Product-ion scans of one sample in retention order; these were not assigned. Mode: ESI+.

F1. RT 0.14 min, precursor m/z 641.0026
(422.0898 35); (455.9874 25); (602.0272 100); (603.0331 32)

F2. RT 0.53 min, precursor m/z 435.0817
(152.9870 27); (170.9965 100); (172.0004 5); (189.0077 71); (190.0111 5); (207.0178 36);
(285.0284 10); (303.0387 57); (304.0411 5); (321.0499 13)

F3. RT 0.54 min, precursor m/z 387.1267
(259.0781 2); (262.9784 2); (277.0891 3); (295.0776 20); (296.0852 3); (340.9895 2);
(358.9968 3); (385.1088 11); (387.1262 100)

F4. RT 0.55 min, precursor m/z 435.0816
(152.9861 25); (170.9968 100); (171.9996 9); (189.0073 79); (190.0116 5); (207.0175 38);
(285.0291 5); (303.0381 35); (304.0440 8); (321.0493 13)

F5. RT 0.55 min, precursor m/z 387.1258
(115.9593 2); (277.0865 4); (295.0791 19); (385.1113 9); (387.1262 100)

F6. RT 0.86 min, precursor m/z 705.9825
(602.0211 20); (622.0222 7); (644.0087 100); (645.0175 24); (685.9744 8); (705.9821 23)

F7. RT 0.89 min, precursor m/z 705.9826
(540.0203 4); (582.0055 5); (602.0309 11); (622.0274 9); (644.0107 100); (645.0142 10);
(646.0127 6); (705.9769 22)

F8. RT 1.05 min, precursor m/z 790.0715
(90.9758 5); (169.0473 61); (389.9973 5); (622.0323 7); (644.0104 100); (645.0128 15)

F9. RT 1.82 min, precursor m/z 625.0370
(477.9893 4); (540.0055 10); (622.0286 100); (623.0316 17)

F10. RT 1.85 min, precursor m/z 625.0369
(477.9901 4); (540.0058 12); (622.0290 100); (623.0316 18)

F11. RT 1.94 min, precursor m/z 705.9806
(602.0214 13); (622.0322 7); (643.9479 5); (644.0090 100); (645.0103 19); (646.0140 7);
(686.9824 6); (705.9805 34)

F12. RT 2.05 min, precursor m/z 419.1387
(122.0713 100); (123.0773 13); (137.0815 4); (171.0103 8); (183.0121 4); (191.1303 5);
(221.0286 17); (419.1385 15)

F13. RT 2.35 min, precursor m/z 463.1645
(115.0213 15); (122.0712 100); (123.0782 37); (124.0848 8); (137.0834 4); (139.0973 11);
(167.0945 5); (174.1038 4); (219.1259 10); (237.0570 7); (297.0760 5); (463.1644 80)

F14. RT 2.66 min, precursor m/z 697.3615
(137.0610 3); (182.0846 2); (263.0699 2); (285.0191 4); (287.0199 3); (307.0032 3);
(322.9651 2); (325.1593 3); (383.1957 2); (413.2500 2); (415.0130 4); (622.0255 2);
(695.3567 2); (697.3609 100)

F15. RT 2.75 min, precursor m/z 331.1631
(123.0422 5); (133.0659 4); (151.0422 4); (182.9919 9); (202.1056 6); (273.0401 4);
(298.0486 16); (299.0509 5); (301.0343 100); (302.0354 19); (303.0371 4); (316.0583 20);
(317.0587 5); (318.0410 6); (331.1638 54)

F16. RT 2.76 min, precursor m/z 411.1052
(112.0772 4); (120.0822 6); (149.0625 3); (151.0399 9); (156.0754 4); (181.0856 3);
(202.1041 6); (227.0367 6); (241.0562 4); (244.0357 5); (245.0728 5); (259.0974 3);
(272.0301 7); (281.0849 3); (287.0540 32); (393.0893 4); (409.2256 6); (411.1049 100)

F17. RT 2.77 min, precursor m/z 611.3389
(126.0894 5); (142.0881 5); (166.0876 8); (180.1015 4); (343.1637 5); (344.1728 6);
(345.1805 53); (346.1833 10); (468.2483 4); (470.2652 72); (471.2683 18); (472.2680 6);
(486.2603 55); (487.2622 20); (488.2693 4); (608.3122 4); (609.3229 10); (611.3398 100)

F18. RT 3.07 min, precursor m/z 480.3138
(151.0395 15); (183.1178 5); (359.1620 4); (380.3323 32); (381.3353 19); (382.3464 100);
(383.3488 33); (384.3560 5); (398.3408 13); (400.3608 26); (401.3670 14); (463.2640 5);
(477.2766 4); (478.2981 13); (480.3129 36)

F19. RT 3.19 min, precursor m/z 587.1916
(137.0590 16); (147.0444 8); (151.0393 100); (152.0419 12); (175.0394 33); (231.0646 11);
(259.0966 9); (283.0965 12); (293.0809 14); (299.1410 9); (339.0881 23); (389.1418 9);
(417.1334 19); (445.1295 9); (463.1392 23); (464.1410 12); (466.2367 13); (587.1901 19)

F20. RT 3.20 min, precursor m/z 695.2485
(125.0597 5); (137.0599 18); (151.0392 100); (152.0426 9); (163.0397 6); (175.0752 4);
(193.0498 4); (259.0973 12); (277.0849 4); (309.1129 10); (471.1439 19); (472.1466 6);
(483.1779 6); (499.1765 5)

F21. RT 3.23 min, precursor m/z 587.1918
(137.0596 38); (151.0392 100); (152.0437 7); (189.0542 10); (199.0389 11); (203.0697 7);
(231.0654 34); (257.0805 10); (281.0808 12); (297.1134 23); (321.1123 14); (391.1150 10);
(405.1340 11); (429.1319 13); (447.1447 7); (464.2194 13); (553.1862 9); (558.0131 9)

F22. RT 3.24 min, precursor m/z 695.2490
(137.0599 15); (151.0389 100); (152.0413 8); (175.0755 6); (193.0506 8); (211.0605 4);
(259.0969 13); (277.0820 5); (309.1117 7); (339.1206 5); (471.1425 4)

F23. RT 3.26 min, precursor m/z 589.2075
(137.0595 29); (151.0391 100); (152.0426 8); (175.0393 20); (199.0382 11); (231.0652 23);
(257.0825 10); (283.0981 11); (293.0810 9); (297.1119 20); (321.1116 13); (339.0868 10);
(417.1338 14); (419.1477 7); (429.1349 8); (445.1272 7); (463.1402 14); (587.1880 13)

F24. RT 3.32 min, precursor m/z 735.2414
(151.0397 8); (379.1129 7); (395.1105 13); (732.2148 7); (733.2239 100); (735.2325 25)

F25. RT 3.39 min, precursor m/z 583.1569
(151.0390 100); (152.0422 5); (227.1087 5); (240.0794 5); (255.1028 34); (283.0961 31);
(407.1490 14); (583.1566 91)

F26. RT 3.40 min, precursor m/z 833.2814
(151.0391 100); (152.0427 9); (153.0545 22); (259.0963 6); (325.1053 7); (403.1185 7);
(555.1640 11); (556.1697 5); (663.2243 5); (679.2139 7); (681.2312 25); (682.2362 11);
(813.2543 4)

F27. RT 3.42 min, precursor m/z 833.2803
(151.0388 100); (152.0435 10); (153.0559 13); (259.0993 5); (368.1903 5); (529.1872 5);
(681.2316 20); (682.2332 7)

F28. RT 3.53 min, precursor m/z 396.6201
(115.9599 15); (137.0597 41); (151.0397 100); (157.0654 48); (199.0751 17); (246.0277 20);
(251.0193 17); (259.0945 33); (277.0815 21); (279.0608 23); (284.0766 25); (333.1576 18);
(368.0440 17); (379.3093 16)

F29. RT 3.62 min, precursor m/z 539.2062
(137.0602 14); (151.0391 100); (175.0759 8); (191.0704 15); (307.0958 4); (317.1172 11);
(321.1125 10); (333.1118 6); (335.1278 7); (347.1282 9); (349.1434 7); (359.1284 8)

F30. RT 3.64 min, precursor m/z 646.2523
(137.0599 17); (175.0755 7); (187.0754 15); (201.0913 17); (265.0861 5); (291.1016 4);
(297.1123 100); (298.1158 19); (299.1260 8); (303.1022 6); (317.1175 4); (321.1123 14);
(323.1276 4); (333.1122 11); (335.1277 20); (336.1315 4); (347.1274 8); (521.1965 6)

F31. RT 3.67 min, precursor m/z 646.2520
(137.0600 20); (175.0755 6); (187.0755 14); (201.0911 16); (265.0860 6); (291.1027 5);
(297.1124 100); (298.1156 19); (299.1254 7); (303.1016 5); (307.0964 5); (309.1117 5);
(321.1125 14); (323.1284 5); (333.1127 11); (335.1276 19); (347.1279 8); (521.1956 6)

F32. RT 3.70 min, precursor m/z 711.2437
(137.0600 6); (151.0392 72); (152.0422 7); (367.1518 100); (368.1549 23); (385.1083 5);
(385.1623 5); (481.1634 5)

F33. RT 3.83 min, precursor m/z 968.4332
(396.1805 18); (397.1862 5); (465.2371 6); (820.3745 5); (822.3956 100); (823.4001 52);
(824.4041 15); (968.4332 19)

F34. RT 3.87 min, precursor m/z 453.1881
(93.0708 4); (107.0837 4); (109.1011 3); (135.1160 3); (145.1021 4); (151.0390 3);
(159.1186 3); (170.0976 3); (177.1303 3); (183.1144 4); (199.1466 3); (201.1279 3);
(201.1647 4); (319.1168 3); (374.1062 3); (411.1072 5); (413.2682 3); (453.1883 100)

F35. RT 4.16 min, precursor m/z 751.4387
(151.0380 12); (337.2343 5); (437.1948 100); (438.1967 30)

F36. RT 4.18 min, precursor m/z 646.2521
(137.0600 35); (175.0746 20); (187.0753 36); (201.0908 35); (297.1125 100); (298.1128 18);
(299.1250 15); (303.1025 10); (307.0979 11); (309.1123 10); (321.1127 27); (323.1281 10);
(333.1113 26); (335.1281 34); (336.1308 13); (347.1250 17); (495.1792 10); (521.1962 17)

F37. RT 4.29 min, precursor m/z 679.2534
(137.0594 71); (151.0390 100); (153.0536 15); (159.0437 17); (163.0753 15); (191.0692 22);
(293.0821 23); (297.1123 31); (325.1072 18); (351.1237 17); (362.1141 17); (363.1208 26);
(364.1306 68); (365.1351 31); (525.1892 22); (526.1988 24); (527.2041 39); (528.2064 17)

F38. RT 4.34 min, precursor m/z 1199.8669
(413.2666 7); (415.2825 100); (416.2858 27); (417.2895 4); (433.2932 9); (807.5739 16);
(808.5776 9)

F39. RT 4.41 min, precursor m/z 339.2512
(91.0546 6); (133.0644 7); (133.1005 5); (137.0587 10); (145.0650 11); (157.0661 6);
(160.9899 5); (282.2790 32); (321.2528 6); (337.2033 8); (337.2530 5); (339.2495 100)

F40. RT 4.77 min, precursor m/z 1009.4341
(137.0595 28); (151.0387 100); (151.0719 5); (152.0442 6); (168.0639 5); (187.0766 7);
(204.0872 8); (205.1255 9); (259.0956 10); (349.1416 7); (360.1275 6); (366.1450 9);
(377.1394 7); (483.1817 39); (484.1825 25); (992.4443 7); (1007.4171 6); (1009.4381 6)

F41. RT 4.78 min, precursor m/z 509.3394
(137.0603 18); (145.0618 6); (151.0400 6); (151.0752 6); (165.0907 10); (171.0797 7);
(192.0481 5); (203.1057 15); (239.2380 6); (299.1300 4); (308.2570 24); (315.1230 5);
(328.1905 7); (383.2898 8); (384.2538 100); (385.2559 26); (466.4024 7); (509.3379 22)

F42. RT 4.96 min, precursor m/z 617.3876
(277.0889 26); (289.9420 9); (290.9273 5); (331.9547 13); (351.9641 9); (353.9554 6);
(373.9640 7); (393.9713 27); (413.9766 19); (415.9749 13); (455.9865 18); (457.9821 7);
(475.9953 24); (477.9893 43); (525.3400 22); (540.0068 100); (558.0179 38); (617.3877 97)

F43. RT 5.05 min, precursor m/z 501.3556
(93.0706 3); (133.0993 3); (161.1313 3); (289.1791 3); (339.2034 5); (357.2078 6);
(375.2148 10); (401.2023 4); (419.2072 5); (437.2217 6); (459.2485 3); (499.3000 7);
(499.3669 11); (501.3543 100)

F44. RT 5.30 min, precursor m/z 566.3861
(165.0911 100); (166.0940 16); (205.1233 7); (427.3564 16); (428.3616 5)

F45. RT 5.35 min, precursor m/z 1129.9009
(323.2735 5); (341.2843 16); (342.2870 4); (359.2949 100); (360.2986 27)

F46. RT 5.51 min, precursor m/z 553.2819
(453.2703 2); (465.2321 4); (466.2323 2); (479.2491 2); (482.2611 2); (495.3528 2);
(509.2558 9); (510.2558 4); (511.2608 1); (524.2443 1); (525.2859 7); (526.2941 2);
(535.2704 3); (536.2685 2); (550.6295 6); (551.3548 27); (551.6312 3); (553.2806 100)

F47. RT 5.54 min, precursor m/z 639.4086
(321.2081 16); (322.2102 4); (331.2249 4); (339.2213 100); (340.2243 14); (341.2228 5);
(357.2325 99); (358.2365 19); (375.2405 28); (376.2430 6); (639.4080 53)

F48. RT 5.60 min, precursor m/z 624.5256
(323.2561 100); (324.2593 19); (622.0287 21)

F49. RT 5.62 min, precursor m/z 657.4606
(185.0109 14); (189.0057 9); (199.0267 9); (215.0570 8); (271.0839 19); (299.1154 25);
(301.1100 8); (335.1653 8); (337.1823 92); (338.1854 20); (339.1827 36); (341.1786 12);
(355.1929 100); (356.1958 23); (357.1931 18); (373.1935 9); (655.4548 8); (657.4570 8)

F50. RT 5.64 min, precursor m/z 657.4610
(185.0104 12); (189.0062 9); (199.0255 13); (215.0569 10); (271.0845 20); (285.1000 9);
(299.1153 25); (337.1820 100); (338.1856 19); (339.1829 37); (340.1860 10); (341.1795 10);
(355.1934 96); (356.1960 21); (357.1934 17); (373.1947 8); (655.4525 11); (657.4631 8)

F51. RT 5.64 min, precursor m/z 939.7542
(339.2205 16); (345.2379 12); (357.2316 29); (358.2357 6); (375.2433 11); (639.4868 100);
(640.4904 41); (641.4918 9)

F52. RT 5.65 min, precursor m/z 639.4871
(321.2108 20); (339.2208 100); (340.2240 20); (357.2312 90); (358.2331 20); (375.2422 29);
(376.2474 5); (639.4868 26)

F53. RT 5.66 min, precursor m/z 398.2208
(131.0015 25); (167.0360 23); (170.9951 44); (172.9901 25); (174.9906 45); (185.0112 55);
(187.0056 27); (189.0060 45); (190.9996 23); (199.0020 20); (199.0273 35); (203.0211 24);
(215.0589 32); (335.1677 61); (337.1819 100); (339.2209 27); (353.1759 25); (355.1919 79)

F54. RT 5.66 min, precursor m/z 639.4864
(321.2112 26); (322.2116 6); (337.2062 10); (339.2212 93); (340.2234 15); (343.2227 9);
(355.2159 14); (356.2216 5); (357.2318 100); (358.2339 17); (373.2269 10); (375.2446 24);
(376.2442 5); (639.4892 27)

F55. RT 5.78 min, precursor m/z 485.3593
(321.2770 100); (322.2785 18); (483.3453 9); (485.3582 98)

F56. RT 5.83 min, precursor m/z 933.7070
(337.2046 10); (343.2226 46); (355.2167 23); (373.2280 10); (635.4567 100); (636.4601 33);
(637.4601 8)

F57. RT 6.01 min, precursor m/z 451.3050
(95.0857 5); (131.0841 5); (155.0115 6); (167.0430 4); (169.0473 94); (170.0510 9);
(191.1063 5); (451.3027 100)

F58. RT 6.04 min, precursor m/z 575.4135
(275.1848 1); (387.3375 1); (395.3667 2); (413.3839 3); (572.3733 1); (573.3776 2);
(575.4125 100)

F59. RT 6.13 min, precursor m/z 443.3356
(109.1004 6); (133.1001 5); (149.0959 8); (151.0696 5); (159.1177 4); (165.0936 8);
(175.1105 5); (189.1629 5); (190.1652 4); (191.1782 6); (204.1816 12); (309.1121 5);
(342.1114 10); (344.1190 12); (359.1404 5); (374.1061 5); (376.1139 6); (443.3322 100)

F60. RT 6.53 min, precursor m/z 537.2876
(171.1148 3); (201.1664 3); (223.1703 3); (437.2687 9); (438.2607 3); (465.2970 3);
(471.3835 3); (508.2450 5); (509.2883 32); (510.2943 9); (522.2593 5); (534.3795 4);
(535.3347 5); (537.2860 100)

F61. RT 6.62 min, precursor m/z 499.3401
(119.0841 1); (140.0681 7); (141.0726 1); (155.0107 1); (229.1206 1); (253.0561 1);
(291.0738 1); (309.1246 1); (313.2715 1); (419.1195 1); (441.1788 4); (442.1809 1);
(481.3295 3); (482.3336 1); (497.2429 12); (497.3261 1); (497.3584 2); (499.3398 100)

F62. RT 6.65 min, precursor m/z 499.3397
(131.0874 11); (133.1012 10); (145.1056 11); (155.0102 14); (313.2724 15); (457.3652 10);
(497.2545 12); (497.3184 20); (499.3409 100)

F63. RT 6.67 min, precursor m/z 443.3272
(129.0538 10); (130.0657 7); (131.0837 8); (146.0608 23); (149.1338 8); (159.0931 35);
(160.0942 5); (165.0929 6); (188.0709 100); (189.0748 9); (205.0966 9); (205.1267 5);
(339.2214 7); (443.3281 6)

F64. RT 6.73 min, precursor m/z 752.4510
(130.0476 4); (149.0375 6); (165.0908 17); (177.0331 100); (178.0370 9); (179.0267 5);
(195.0432 4); (231.0433 10); (288.0635 13); (306.0754 50); (307.0773 5); (324.0848 11)

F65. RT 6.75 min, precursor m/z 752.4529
(130.0493 10); (149.0382 5); (165.0905 15); (177.0325 100); (178.0352 5); (195.0466 7);
(231.0422 5); (288.0648 18); (289.0662 4); (306.0752 62); (307.0774 6); (324.0848 20)

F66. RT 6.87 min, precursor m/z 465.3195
(95.0864 5); (130.0643 5); (132.0803 7); (133.1021 5); (144.0804 6); (146.0602 13);
(159.0930 28); (163.1110 5); (165.0910 19); (166.0944 7); (177.0916 5); (183.0622 55);
(188.0707 100); (191.1046 5); (205.0939 7); (205.1217 10); (215.1801 6); (465.3169 40)

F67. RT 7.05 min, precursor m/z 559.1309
(121.1036 4); (150.0922 3); (155.1050 4); (217.1104 3); (225.0649 3); (227.0470 5);
(301.0623 4); (311.2186 3); (353.2810 4); (357.0626 5); (557.2368 3); (557.3782 5);
(557.4613 7); (559.1315 100)

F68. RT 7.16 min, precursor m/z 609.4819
(269.0394 5); (283.2658 6); (311.3057 4); (327.2286 100); (328.2294 15); (349.2751 7);
(350.2750 5); (607.4024 8); (607.4520 10)

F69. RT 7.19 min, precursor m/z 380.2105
(131.0004 54); (142.9995 30); (153.0199 40); (165.0197 22); (167.0356 46); (170.9957 78);
(174.9885 51); (181.0531 39); (184.9865 54); (185.0102 100); (187.0064 31); (189.0054 70);
(191.0016 40); (195.0666 29); (199.0018 49); (199.0253 83); (203.0229 30); (213.0419 29)

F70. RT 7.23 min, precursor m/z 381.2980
(130.9995 62); (142.9995 50); (153.0195 27); (154.9953 23); (157.0153 29); (167.0349 26);
(169.0026 22); (170.9943 67); (172.9906 34); (174.9894 62); (181.0530 38); (184.9855 44);
(185.0096 58); (187.0070 35); (189.0053 69); (199.0029 36); (199.0270 46); (381.2980 100)

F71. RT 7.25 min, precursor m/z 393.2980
(86.0981 7); (111.0429 3); (132.1027 3); (149.0266 2); (265.1074 2); (305.2444 13);
(393.2968 100)

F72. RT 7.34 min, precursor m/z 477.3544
(121.0123 6); (155.0341 16); (169.0480 8); (195.0983 74); (196.1041 5); (251.0467 88);
(252.0482 17); (307.1084 77); (308.1149 21); (308.2971 12); (363.1727 69); (364.1755 14);
(403.2810 20); (475.3213 6); (475.3749 14); (477.3543 100)

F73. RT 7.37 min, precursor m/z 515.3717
(147.1199 9); (167.1449 7); (185.1548 5); (256.2609 14); (257.2711 12); (262.1519 5);
(263.1633 13); (265.1784 17); (283.2654 24); (307.1141 5); (341.3091 12); (342.3096 6);
(363.1706 8); (512.5051 11); (513.3639 12); (513.5069 14); (515.3717 100)

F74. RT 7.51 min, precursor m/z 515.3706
(123.0459 2); (256.2621 4); (263.1619 13); (264.1626 2); (265.1769 11); (265.2255 1);
(275.1988 2); (283.2666 6); (284.2607 2); (307.1108 4); (341.3068 2); (363.1788 2);
(419.3203 2); (512.4993 3); (513.3600 6); (513.5137 4); (515.3703 100)
